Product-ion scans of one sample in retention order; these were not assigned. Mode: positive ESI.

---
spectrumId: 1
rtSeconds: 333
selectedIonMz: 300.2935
mz: [80.0550, 88.0443, 95.0939, 97.1111, 147.0321, 209.8820, 264.2675, 282.2778, 283.2860, 284.2921]
h: [7, 11, 9, 7, 7, 8, 13, 100, 35, 15]

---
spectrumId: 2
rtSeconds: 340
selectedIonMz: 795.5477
mz: [275.1950, 280.8346, 373.1894, 394.0162, 520.4160, 539.5295, 540.9732, 642.2416, 650.9948, 795.5395]
h: [5, 6, 5, 5, 6, 6, 5, 5, 5, 100]

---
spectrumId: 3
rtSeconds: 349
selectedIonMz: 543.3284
mz: [104.1107, 184.0776, 233.0287, 280.9133, 372.2339, 475.0835, 483.2460, 484.2552, 499.4992, 541.1934]
h: [75, 41, 19, 20, 20, 24, 100, 36, 20, 21]

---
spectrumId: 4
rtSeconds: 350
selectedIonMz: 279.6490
mz: [104.1091, 118.9217, 136.9381, 162.9509, 172.9553, 184.0763, 210.9719, 240.1037, 246.9862, 271.1455]
h: [58, 45, 57, 26, 27, 100, 34, 28, 35, 48]

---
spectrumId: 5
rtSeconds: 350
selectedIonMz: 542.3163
mz: [104.1128, 146.9848, 258.0547, 337.2696, 483.2526, 484.2526, 539.3138, 539.8376, 540.2863, 542.3211]
h: [25, 11, 5, 9, 49, 18, 8, 7, 6, 100]

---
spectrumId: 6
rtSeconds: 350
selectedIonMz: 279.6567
mz: [109.1073, 125.0049, 131.0038, 136.9366, 139.0368, 169.0510, 180.9582, 184.0762, 216.9819, 240.1015]
h: [32, 24, 24, 36, 17, 27, 18, 100, 27, 26]

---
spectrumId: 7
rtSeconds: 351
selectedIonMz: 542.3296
mz: [101.1014, 104.1119, 287.2838, 355.1070, 422.0196, 446.7458, 483.2455, 484.2461, 493.2476, 520.3333]
h: [13, 32, 13, 13, 14, 17, 100, 23, 12, 15]

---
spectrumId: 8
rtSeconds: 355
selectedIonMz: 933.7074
mz: [319.1955, 337.2068, 338.2084, 343.2237, 355.2169, 356.2209, 373.2281, 635.4568, 636.4603, 637.4634]
h: [8, 38, 7, 7, 100, 19, 5, 86, 34, 7]

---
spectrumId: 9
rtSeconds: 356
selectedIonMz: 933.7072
mz: [319.1960, 337.2065, 338.2104, 343.2229, 355.2170, 356.2202, 373.2272, 635.4562, 636.4601, 637.4622]
h: [11, 44, 9, 6, 100, 19, 6, 84, 34, 7]

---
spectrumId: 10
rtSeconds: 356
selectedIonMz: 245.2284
mz: [105.0722, 119.0918, 133.1082, 147.1226, 149.1377, 161.1357, 163.1437, 175.1502, 189.1715, 245.2289]
h: [5, 8, 24, 18, 5, 10, 7, 14, 6, 100]

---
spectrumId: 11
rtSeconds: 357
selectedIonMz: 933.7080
mz: [319.1931, 337.2059, 338.2128, 343.2266, 355.2173, 356.2157, 373.2282, 635.4546, 636.4616, 637.4614]
h: [10, 43, 8, 6, 92, 13, 7, 100, 26, 7]

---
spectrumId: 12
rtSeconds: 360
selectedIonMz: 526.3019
mz: [88.0467, 106.0531, 155.0139, 173.0211, 341.3057, 342.3102, 354.3083, 421.2659, 422.2346, 508.3117]
h: [24, 13, 12, 16, 100, 25, 14, 16, 9, 14]

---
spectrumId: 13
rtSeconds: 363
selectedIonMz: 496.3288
mz: [104.1119, 125.0057, 166.0663, 174.0344, 184.0756, 185.0782, 186.0736, 258.1093, 313.2761, 314.2760]
h: [28, 10, 4, 4, 100, 18, 4, 4, 12, 5]

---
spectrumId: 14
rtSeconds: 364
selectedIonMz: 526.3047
mz: [88.0439, 106.0541, 155.0136, 173.0234, 184.0745, 339.2897, 341.3084, 342.3085, 354.2999, 421.2703]
h: [9, 11, 10, 8, 13, 7, 100, 24, 10, 18]

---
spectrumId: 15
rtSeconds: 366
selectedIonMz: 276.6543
mz: [149.0296, 162.9530, 165.9892, 167.0090, 176.9780, 180.9569, 184.0768, 208.0829, 268.1464, 274.7889]
h: [100, 32, 34, 34, 34, 42, 87, 34, 31, 27]

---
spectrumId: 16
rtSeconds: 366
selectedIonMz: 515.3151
mz: [86.1017, 104.1107, 146.9847, 184.0752, 313.2754, 334.9645, 459.2457, 460.2513, 478.3343, 515.3162]
h: [12, 69, 16, 13, 28, 7, 91, 18, 10, 100]

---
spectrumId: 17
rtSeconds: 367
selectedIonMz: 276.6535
mz: [104.1114, 131.0078, 149.0288, 184.0740, 186.9955, 216.9935, 245.1576, 248.9652, 268.1647, 275.1416]
h: [46, 45, 100, 75, 31, 34, 41, 41, 100, 32]

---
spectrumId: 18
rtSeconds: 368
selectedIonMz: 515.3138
mz: [104.1117, 146.9866, 147.1215, 180.9557, 184.0778, 313.2756, 459.2527, 460.2550, 478.3266, 515.3133]
h: [72, 8, 4, 7, 9, 13, 56, 8, 8, 100]

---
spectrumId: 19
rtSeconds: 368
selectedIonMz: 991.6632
mz: [104.1101, 184.0788, 185.0785, 495.7364, 496.3420, 497.3243, 640.3502, 816.5505, 921.4649, 991.6712]
h: [41, 40, 8, 8, 100, 10, 8, 8, 10, 55]

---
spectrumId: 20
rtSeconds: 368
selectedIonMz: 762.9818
mz: [104.1110, 184.0482, 184.0754, 271.1562, 299.1415, 475.1753, 515.3138, 759.6259, 760.6119, 760.6474]
h: [27, 8, 100, 8, 25, 11, 9, 12, 13, 10]

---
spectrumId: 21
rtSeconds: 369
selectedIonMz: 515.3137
mz: [104.1118, 146.9866, 163.0176, 313.2748, 355.3542, 459.2496, 460.2530, 478.3281, 485.7745, 515.3168]
h: [49, 5, 6, 8, 5, 56, 6, 7, 7, 100]

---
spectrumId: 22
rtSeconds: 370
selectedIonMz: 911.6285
mz: [104.1098, 105.1146, 184.0757, 424.2769, 459.2533, 670.9473, 799.4924, 834.4763, 908.6866, 911.6228]
h: [21, 11, 10, 12, 16, 10, 11, 12, 10, 100]

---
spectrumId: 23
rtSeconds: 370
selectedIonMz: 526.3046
mz: [88.0449, 106.0552, 155.0131, 173.0230, 184.0781, 341.3081, 342.3069, 421.2783, 508.2954, 526.3068]
h: [29, 18, 35, 27, 18, 100, 19, 30, 18, 28]

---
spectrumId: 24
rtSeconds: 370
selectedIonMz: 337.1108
mz: [104.1116, 123.0409, 183.0808, 220.0334, 232.9356, 245.9864, 312.9506, 331.2228, 335.2208, 335.2678]
h: [68, 53, 66, 87, 89, 68, 55, 66, 50, 100]

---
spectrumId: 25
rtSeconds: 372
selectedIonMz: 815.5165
mz: [104.1121, 184.0781, 368.1411, 513.9951, 552.5320, 559.1366, 669.3802, 811.6703, 812.6669, 815.5105]
h: [8, 100, 10, 9, 11, 7, 9, 13, 20, 57]

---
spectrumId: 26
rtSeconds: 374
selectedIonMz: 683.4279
mz: [170.0915, 204.0886, 220.9626, 358.8231, 473.0418, 504.3409, 597.3250, 602.9410, 681.4414, 683.4341]
h: [5, 5, 5, 5, 5, 5, 13, 5, 6, 100]

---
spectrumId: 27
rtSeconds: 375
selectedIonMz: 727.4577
mz: [104.1118, 180.9242, 244.1508, 274.1396, 576.7208, 576.7618, 623.3644, 642.3589, 660.3298, 727.4595]
h: [8, 5, 5, 5, 5, 5, 5, 5, 5, 100]

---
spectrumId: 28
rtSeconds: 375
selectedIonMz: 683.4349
mz: [106.0530, 244.1355, 252.2931, 254.9458, 258.9851, 381.2106, 449.1751, 494.4749, 503.2003, 683.4348]
h: [3, 2, 3, 2, 2, 3, 3, 3, 3, 100]

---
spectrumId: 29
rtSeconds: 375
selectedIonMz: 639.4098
mz: [287.1436, 339.2242, 357.2270, 375.2429, 553.2982, 557.2822, 563.1839, 608.8661, 637.4530, 639.4060]
h: [3, 6, 8, 10, 15, 3, 4, 3, 3, 100]

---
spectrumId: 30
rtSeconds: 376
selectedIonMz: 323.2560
mz: [112.1225, 143.1095, 170.9620, 256.9870, 265.2466, 278.1885, 279.1540, 279.2378, 283.2719, 323.2531]
h: [7, 8, 10, 7, 30, 9, 13, 9, 7, 100]

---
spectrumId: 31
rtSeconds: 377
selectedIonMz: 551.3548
mz: [142.0636, 170.0911, 184.0718, 207.9976, 214.1217, 369.3320, 461.2520, 548.2964, 549.2912, 551.3550]
h: [2, 1, 3, 2, 2, 2, 2, 4, 2, 100]

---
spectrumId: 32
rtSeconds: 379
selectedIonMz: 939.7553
mz: [321.2123, 339.2217, 340.2242, 345.2383, 357.2328, 358.2364, 375.2422, 639.4884, 640.4915, 641.4930]
h: [9, 42, 9, 10, 47, 8, 20, 100, 40, 8]

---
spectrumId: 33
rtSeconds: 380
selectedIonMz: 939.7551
mz: [321.2122, 339.2218, 340.2251, 345.2394, 357.2321, 358.2369, 375.2434, 639.4877, 640.4913, 641.4939]
h: [8, 36, 6, 10, 43, 8, 18, 100, 40, 9]

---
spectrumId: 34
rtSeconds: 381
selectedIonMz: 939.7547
mz: [321.2120, 339.2223, 340.2241, 345.2408, 357.2326, 358.2357, 375.2399, 639.4872, 640.4905, 641.4925]
h: [5, 29, 7, 7, 51, 7, 17, 100, 40, 7]

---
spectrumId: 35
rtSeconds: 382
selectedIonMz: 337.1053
mz: [84.9609, 125.0643, 219.0593, 228.8854, 236.0477, 246.9867, 265.2617, 298.0342, 321.2028, 337.1049]
h: [6, 6, 6, 5, 7, 5, 6, 7, 6, 100]

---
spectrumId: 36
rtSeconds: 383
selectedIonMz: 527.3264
mz: [88.0447, 106.0546, 155.0141, 173.0245, 341.3067, 342.3104, 354.3056, 421.2773, 508.3113, 524.3693]
h: [29, 20, 15, 15, 100, 53, 13, 37, 13, 13]

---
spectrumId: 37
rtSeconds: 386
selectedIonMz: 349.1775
mz: [119.0895, 136.9360, 157.1015, 206.1633, 220.9072, 239.0446, 259.8059, 296.0616, 327.8755, 349.1791]
h: [8, 7, 10, 11, 7, 7, 7, 9, 7, 100]

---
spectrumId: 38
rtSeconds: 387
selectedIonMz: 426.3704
mz: [79.0605, 85.0372, 104.1094, 163.0021, 221.0287, 226.8905, 279.0395, 361.0264, 375.2527, 402.9969]
h: [42, 100, 44, 44, 42, 47, 42, 61, 42, 42]

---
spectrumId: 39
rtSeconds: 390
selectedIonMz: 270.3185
mz: [85.1058, 90.9827, 123.0445, 145.1045, 191.1257, 223.0199, 225.1672, 238.9898, 253.2223, 270.3183]
h: [19, 8, 8, 7, 7, 7, 6, 7, 6, 100]

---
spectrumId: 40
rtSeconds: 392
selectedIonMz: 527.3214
mz: [88.0443, 106.0547, 155.0109, 173.0232, 184.0770, 339.2915, 341.3040, 342.3120, 421.2723, 508.3024]
h: [16, 15, 8, 9, 8, 7, 100, 26, 19, 14]

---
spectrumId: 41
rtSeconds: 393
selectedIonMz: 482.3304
mz: [88.0466, 104.1112, 125.0019, 184.0743, 313.2716, 339.2969, 341.3048, 342.3132, 464.3165, 480.3503]
h: [40, 81, 70, 87, 46, 36, 100, 34, 41, 51]

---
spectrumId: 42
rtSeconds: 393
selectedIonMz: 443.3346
mz: [176.9413, 185.0730, 264.8705, 303.1242, 309.8872, 310.1652, 377.1780, 399.7911, 408.8106, 443.3307]
h: [8, 11, 9, 8, 8, 10, 9, 18, 12, 100]

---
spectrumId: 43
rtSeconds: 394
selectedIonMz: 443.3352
mz: [161.1385, 173.1329, 194.8952, 198.0054, 234.7996, 339.2253, 359.2453, 375.2618, 427.8521, 443.3410]
h: [8, 11, 8, 8, 11, 8, 8, 11, 8, 100]

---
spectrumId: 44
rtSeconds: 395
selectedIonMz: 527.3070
mz: [88.0434, 106.0533, 155.0123, 173.0258, 184.0775, 341.3062, 342.3096, 354.3043, 421.2773, 508.3031]
h: [23, 39, 19, 13, 7, 100, 39, 18, 15, 10]

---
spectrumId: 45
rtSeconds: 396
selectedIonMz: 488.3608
mz: [198.0830, 226.9564, 233.0840, 275.2220, 281.8782, 313.1937, 314.2793, 324.0263, 371.1121, 465.4568]
h: [61, 55, 66, 76, 63, 66, 100, 79, 79, 63]

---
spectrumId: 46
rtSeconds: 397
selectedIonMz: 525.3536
mz: [106.0544, 155.0145, 173.0252, 184.0777, 341.3059, 342.3075, 354.3062, 421.2725, 508.2954, 525.3530]
h: [25, 11, 12, 17, 100, 17, 12, 27, 16, 12]

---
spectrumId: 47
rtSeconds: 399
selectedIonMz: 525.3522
mz: [88.0444, 106.0544, 155.0180, 184.0775, 341.3044, 342.3090, 354.2984, 421.2704, 522.3477, 525.3468]
h: [20, 33, 10, 14, 100, 14, 12, 16, 10, 19]

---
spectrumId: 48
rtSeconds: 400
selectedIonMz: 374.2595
mz: [131.0078, 149.0157, 163.1508, 206.1295, 223.0441, 243.1461, 263.2399, 311.1967, 337.2081, 374.2595]
h: [5, 14, 4, 5, 4, 4, 5, 4, 27, 100]

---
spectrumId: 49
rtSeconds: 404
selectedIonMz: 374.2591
mz: [225.1230, 245.2267, 263.2376, 319.1982, 329.7336, 337.1672, 337.2065, 337.2900, 338.2108, 374.2624]
h: [8, 8, 15, 14, 12, 14, 29, 10, 8, 100]

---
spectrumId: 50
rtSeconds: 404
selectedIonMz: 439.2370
mz: [228.9754, 319.1975, 337.2075, 338.2086, 355.1463, 355.2162, 376.2201, 393.2316, 394.2457, 439.2313]
h: [9, 31, 100, 29, 9, 12, 10, 48, 16, 12]

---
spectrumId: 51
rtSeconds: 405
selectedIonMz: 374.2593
mz: [95.0934, 149.0167, 167.0253, 206.1281, 263.2366, 319.2001, 337.2058, 337.2715, 338.2063, 374.2563]
h: [9, 7, 6, 12, 12, 8, 17, 6, 13, 100]

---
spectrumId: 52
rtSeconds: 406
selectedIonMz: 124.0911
mz: [84.9670, 116.9752, 124.0902]
h: [5, 13, 100]

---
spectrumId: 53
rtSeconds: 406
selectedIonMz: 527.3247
mz: [88.0433, 106.0545, 155.0128, 184.0772, 260.0535, 341.3068, 342.3096, 421.2788, 508.3007, 524.3704]
h: [16, 16, 9, 45, 9, 100, 14, 9, 13, 15]

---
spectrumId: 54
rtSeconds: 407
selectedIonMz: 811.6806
mz: [184.0757, 185.0842, 274.0929, 443.1826, 456.2597, 582.6014, 615.6613, 777.4534, 777.6446, 811.6725]
h: [100, 7, 6, 5, 5, 6, 6, 7, 5, 20]

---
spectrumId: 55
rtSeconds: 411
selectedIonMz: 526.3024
mz: [88.0441, 106.0510, 155.0155, 173.0228, 184.0777, 341.3033, 342.3100, 421.2686, 508.2965, 524.3754]
h: [36, 15, 18, 20, 30, 100, 32, 27, 15, 17]

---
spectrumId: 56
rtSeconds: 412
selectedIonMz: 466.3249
mz: [81.0739, 120.0913, 294.3189, 299.0738, 299.1422, 312.3231, 351.1361, 376.3579, 464.3158, 466.3319]
h: [8, 13, 29, 11, 9, 25, 9, 9, 12, 100]

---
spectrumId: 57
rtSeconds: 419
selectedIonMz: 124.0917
mz: [84.0513, 113.9711, 124.0917]
h: [7, 5, 100]

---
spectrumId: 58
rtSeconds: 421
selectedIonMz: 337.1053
mz: [81.0742, 103.0830, 128.1101, 136.1218, 142.1209, 242.8784, 251.0346, 251.2426, 318.8851, 337.1089]
h: [10, 6, 6, 7, 8, 8, 7, 6, 7, 100]

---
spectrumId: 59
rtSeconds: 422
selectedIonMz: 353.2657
mz: [75.0298, 90.9749, 117.0813, 123.0496, 189.0062, 265.2255, 331.2935, 338.3396, 351.2797, 353.2687]
h: [6, 4, 5, 4, 4, 8, 9, 11, 4, 100]

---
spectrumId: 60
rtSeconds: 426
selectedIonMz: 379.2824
mz: [134.9906, 149.0011, 181.0861, 264.2712, 284.2972, 301.1329, 309.1179, 361.2105, 374.2410, 379.2850]
h: [8, 7, 7, 17, 8, 12, 10, 10, 10, 100]

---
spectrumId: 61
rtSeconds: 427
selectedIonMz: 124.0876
mz: [105.0359, 116.9780, 124.0894]
h: [6, 10, 100]

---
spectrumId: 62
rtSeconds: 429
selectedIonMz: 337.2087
mz: [155.9909, 185.0124, 197.0465, 225.0364, 253.0783, 277.2079, 315.1666, 335.1834, 335.2614, 337.2073]
h: [54, 46, 56, 62, 65, 73, 62, 42, 50, 100]

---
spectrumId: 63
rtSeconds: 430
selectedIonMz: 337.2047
mz: [97.1043, 155.0027, 175.9880, 185.0116, 198.0210, 199.0297, 201.0148, 225.0469, 298.3104, 337.2020]
h: [37, 45, 32, 32, 34, 47, 72, 41, 34, 100]

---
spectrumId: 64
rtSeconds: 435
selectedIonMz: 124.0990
mz: [84.0471, 116.9765]
h: [92, 100]

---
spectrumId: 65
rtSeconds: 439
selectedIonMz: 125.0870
mz: [84.0605, 84.9512, 102.9759]
h: [100, 69, 69]

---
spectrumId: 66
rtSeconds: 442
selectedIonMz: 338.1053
mz: [110.0658, 149.0977, 245.2282, 253.1766, 284.8842, 322.3121, 332.1620, 336.3282]
h: [63, 59, 69, 63, 72, 53, 100, 59]

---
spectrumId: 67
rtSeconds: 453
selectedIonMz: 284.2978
mz: [82.0745, 98.1077, 109.1108, 135.1237, 160.9957, 171.1392, 178.1445, 224.0753, 248.2568, 284.2969]
h: [7, 7, 10, 10, 6, 10, 8, 6, 9, 100]

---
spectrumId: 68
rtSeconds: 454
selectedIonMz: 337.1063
mz: [128.9897, 151.1027, 154.1145, 181.0541, 181.1708, 203.8888, 263.1997, 294.1246, 335.2177, 337.1022]
h: [5, 7, 5, 6, 7, 6, 6, 8, 5, 100]

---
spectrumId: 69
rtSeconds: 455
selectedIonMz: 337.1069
mz: [85.1057, 97.1049, 127.0766, 138.0560, 189.0053, 225.1229, 239.0326, 310.8355, 321.3313, 337.1065]
h: [6, 7, 6, 9, 9, 7, 7, 6, 7, 100]

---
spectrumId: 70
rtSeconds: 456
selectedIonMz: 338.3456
mz: [82.9501, 163.0110, 184.0746, 185.8895, 241.0740, 254.2566, 286.7967, 319.9282, 333.2107, 338.3412]
h: [29, 59, 35, 44, 37, 29, 29, 35, 24, 100]

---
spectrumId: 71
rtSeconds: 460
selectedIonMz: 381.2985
mz: [136.1246, 177.1280, 184.0762, 184.8927, 186.1036, 264.2710, 265.2794, 323.2690, 371.3133, 381.2961]
h: [10, 9, 24, 10, 8, 11, 9, 10, 10, 100]

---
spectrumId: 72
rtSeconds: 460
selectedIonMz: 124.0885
mz: [96.7392, 124.0899]
h: [5, 100]

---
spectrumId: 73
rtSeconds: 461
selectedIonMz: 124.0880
mz: [83.0681, 124.0913]
h: [4, 100]

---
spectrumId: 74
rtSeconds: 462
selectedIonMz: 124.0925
mz: [115.9687, 124.0902]
h: [4, 100]

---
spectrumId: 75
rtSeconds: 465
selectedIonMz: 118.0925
mz: [76.9388, 94.9503, 110.9637, 118.0894]
h: [3, 2, 3, 100]

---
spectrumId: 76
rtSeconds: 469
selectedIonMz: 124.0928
mz: [79.0734, 124.0904]
h: [5, 100]

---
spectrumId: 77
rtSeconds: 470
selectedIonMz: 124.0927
mz: [119.9626, 124.0911]
h: [4, 100]

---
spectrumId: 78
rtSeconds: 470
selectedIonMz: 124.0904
mz: [83.0669, 102.9601, 107.0659, 115.9714, 124.0896]
h: [6, 2, 2, 3, 100]

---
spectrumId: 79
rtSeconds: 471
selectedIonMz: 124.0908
mz: [84.0677, 115.9707, 116.9777, 124.0901]
h: [3, 5, 5, 100]

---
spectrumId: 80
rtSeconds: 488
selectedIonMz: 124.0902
mz: [82.0731, 83.0656, 96.0695, 115.9683, 124.0910]
h: [2, 2, 2, 4, 100]

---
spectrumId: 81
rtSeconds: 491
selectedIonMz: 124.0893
mz: [83.0673, 97.0788, 115.9653, 116.9767, 124.0906]
h: [3, 4, 1, 3, 100]

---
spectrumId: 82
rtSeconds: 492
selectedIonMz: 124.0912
mz: [82.0688, 115.9674, 116.9750, 124.0905]
h: [8, 4, 3, 100]

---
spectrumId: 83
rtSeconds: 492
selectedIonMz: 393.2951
mz: [80.9540, 99.0818, 149.0271, 150.0289, 167.0360, 184.0790, 184.8977, 201.0466, 377.3384, 391.2864]
h: [8, 9, 100, 16, 28, 8, 10, 7, 11, 8]

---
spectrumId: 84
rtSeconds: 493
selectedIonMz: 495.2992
mz: [117.0686, 184.0722, 190.9014, 286.9459, 294.9504, 364.1708, 381.3284, 404.3639, 493.5549, 495.3003]
h: [3, 3, 2, 2, 3, 3, 3, 2, 3, 100]

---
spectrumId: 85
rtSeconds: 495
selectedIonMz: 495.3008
mz: [90.9864, 175.0363, 185.8962, 214.9636, 282.8246, 284.8161, 304.1606, 318.9966, 395.2353, 495.3048]
h: [15, 8, 8, 9, 8, 8, 8, 13, 16, 100]

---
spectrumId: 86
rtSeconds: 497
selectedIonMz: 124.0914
mz: [77.9516, 83.0639, 106.0720, 124.0914]
h: [3, 2, 2, 100]

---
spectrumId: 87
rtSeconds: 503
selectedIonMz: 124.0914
mz: [83.0659, 84.0507, 124.0908]
h: [2, 1, 100]

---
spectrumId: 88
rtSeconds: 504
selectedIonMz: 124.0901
mz: [83.0643, 124.0909]
h: [2, 100]

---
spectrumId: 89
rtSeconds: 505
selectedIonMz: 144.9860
mz: [85.8957, 103.9536, 104.0473, 116.9705, 121.9696, 122.9690, 123.9687, 131.9637, 144.9830]
h: [6, 5, 10, 7, 100, 4, 4, 20, 17]

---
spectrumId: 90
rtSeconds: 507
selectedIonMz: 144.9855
mz: [104.0490, 118.9728, 121.9692, 122.9725, 123.9695, 131.9660, 144.9856]
h: [5, 5, 100, 6, 9, 11, 35]

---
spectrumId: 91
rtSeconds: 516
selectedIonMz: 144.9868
mz: [118.9732, 121.9699, 122.9762, 123.9694, 131.9698, 144.9858]
h: [10, 100, 3, 6, 12, 27]

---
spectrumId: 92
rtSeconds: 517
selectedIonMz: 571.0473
mz: [80.9523, 182.8494, 184.8874, 200.9523, 216.9216, 364.9318, 453.8524, 568.5970, 569.4490, 571.0532]
h: [10, 9, 16, 23, 10, 9, 9, 15, 11, 100]

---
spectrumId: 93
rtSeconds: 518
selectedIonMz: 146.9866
mz: [104.0528, 108.0706, 119.9761, 123.9690, 130.0475, 131.9634, 146.9851]
h: [12, 5, 6, 100, 6, 7, 17]

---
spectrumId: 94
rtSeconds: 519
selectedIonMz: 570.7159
mz: [157.1067, 184.8913, 227.9587, 262.0594, 300.2874, 336.9218, 398.7052, 482.7640, 568.5557, 570.7192]
h: [14, 10, 8, 8, 8, 12, 8, 10, 9, 100]

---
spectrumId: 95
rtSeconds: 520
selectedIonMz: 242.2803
mz: [85.1089, 86.1092, 121.0731, 163.1172, 184.8916, 234.8476]
h: [37, 59, 39, 44, 100, 44]

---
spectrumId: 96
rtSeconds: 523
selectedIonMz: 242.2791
mz: [140.1435, 161.0848, 169.1215, 184.8849, 184.8976, 220.8737]
h: [60, 80, 90, 73, 100, 70]

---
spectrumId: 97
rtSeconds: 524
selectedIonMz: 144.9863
mz: [81.9677, 117.9639, 121.9696, 131.9658, 144.9843]
h: [4, 5, 100, 17, 24]

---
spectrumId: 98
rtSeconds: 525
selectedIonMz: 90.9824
mz: [79.0040, 88.0081]
h: [100, 49]

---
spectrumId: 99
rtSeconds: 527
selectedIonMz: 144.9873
mz: [103.9585, 121.9699, 122.9650, 123.9686, 131.9673, 144.9852]
h: [4, 100, 4, 11, 13, 34]

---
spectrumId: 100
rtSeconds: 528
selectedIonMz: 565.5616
mz: [158.9653, 282.2802, 283.2785, 299.3091, 310.3044, 311.3286, 352.8023, 562.3342, 563.3784, 565.5640]
h: [18, 93, 11, 16, 39, 20, 12, 16, 18, 100]

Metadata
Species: Homo sapiens
MS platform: impact
Preparation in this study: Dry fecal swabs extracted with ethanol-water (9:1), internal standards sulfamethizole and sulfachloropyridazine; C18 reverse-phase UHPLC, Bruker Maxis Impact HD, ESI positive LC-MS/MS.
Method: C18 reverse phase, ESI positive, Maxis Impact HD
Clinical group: healthy
Extract: ethanol-water (9:1)
Material: feces
Time: day 0
Title: Malawi Legume Study
Accession: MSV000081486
